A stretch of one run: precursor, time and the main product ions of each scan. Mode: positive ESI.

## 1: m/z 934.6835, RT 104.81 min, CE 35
strong (>25%): 309.380; 450.399; 559.453; 569.040; 593.688; 607.380; 641.356; 650.422; 656.677; 678.811; 687.573; 737.643; 867.738; 903.732; 917.002

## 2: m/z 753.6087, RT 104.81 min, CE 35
strong (>25%): 413.223; 469.255; 653.508 | medium (5-25%): 285.326; 313.281; 369.259; 579.536; 597.102; 735.601 | weak (<5%): 267.034; 295.011; 295.684; 649.475

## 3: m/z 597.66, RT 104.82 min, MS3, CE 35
strong (>25%): 505.633; 523.562; 541.620; 579.468 | medium (5-25%): 173.489; 243.108; 285.397; 297.282; 315.251; 325.126; 327.466; 343.335; 365.269; 389.328; 393.361; 399.454; 407.363; 423.345; 425.530; 429.341; 437.315; 438.966; 463.281; 499.645; 509.237; 515.421; 551.577; 561.609

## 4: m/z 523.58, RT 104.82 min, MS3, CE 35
strong (>25%): 411.505; 505.526 | medium (5-25%): 160.975; 201.189; 241.027; 295.409; 309.381; 325.479; 347.521; 353.465; 355.522; 365.427; 395.473; 397.544; 407.551; 409.377; 421.365; 422.956; 429.481; 439.513; 441.479; 467.360; 495.395 | weak (<5%): 243.131; 357.543; 369.277; 423.900; 427.704

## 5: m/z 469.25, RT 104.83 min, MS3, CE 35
strong (>25%): 413.355 | medium (5-25%): 311.217; 313.375; 369.174; 430.878 | weak (<5%): 330.996

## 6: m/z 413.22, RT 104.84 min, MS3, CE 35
strong (>25%): 313.236; 325.612; 331.257 | medium (5-25%): 295.443; 311.394 | weak (<5%): 213.029; 281.818; 354.356

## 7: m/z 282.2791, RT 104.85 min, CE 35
strong (>25%): 247.215; 265.188 | medium (5-25%): 163.077 | weak (<5%): 135.072; 184.091; 198.108; 212.134

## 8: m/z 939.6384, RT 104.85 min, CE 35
strong (>25%): 303.198; 411.247; 417.272; 418.392; 419.252; 432.527; 505.328; 595.601; 599.533; 603.053; 629.587; 631.310; 641.297; 683.827; 710.806; 778.483; 802.592; 840.308; 887.019 | medium (5-25%): 433.469; 435.523; 461.254; 468.452; 580.436; 627.539; 706.794; 891.353; 904.346

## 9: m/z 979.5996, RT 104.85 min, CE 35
strong (>25%): 683.537; 699.436 | medium (5-25%): 537.342; 682.558; 700.446; 817.691 | weak (<5%): 521.407; 681.539; 684.571; 817.065

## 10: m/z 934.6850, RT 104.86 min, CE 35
strong (>25%): 609.373; 647.747; 737.599; 784.448; 837.814; 859.557; 886.082; 899.648; 902.839 | medium (5-25%): 462.471; 774.280

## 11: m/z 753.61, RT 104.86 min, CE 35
strong (>25%): 413.272; 469.360; 653.432 | medium (5-25%): 285.319; 313.316; 387.006; 430.893; 579.492; 725.567; 735.922 | weak (<5%): 295.305; 395.259; 487.550

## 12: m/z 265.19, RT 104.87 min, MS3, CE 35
strong (>25%): 247.266 | medium (5-25%): 110.898; 135.123; 177.023 | weak (<5%): 95.061; 96.988; 109.023; 136.968; 151.152; 154.977; 163.093; 164.960; 191.098

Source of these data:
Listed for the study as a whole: food metagenome, blank sample
Acquired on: LTQ-FT (Thermo Fisher Scientific)
This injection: food: Bread; organism: food metagenome
Title: Untargeted metabolome analysis of foods using LC-MS (1)
Accession: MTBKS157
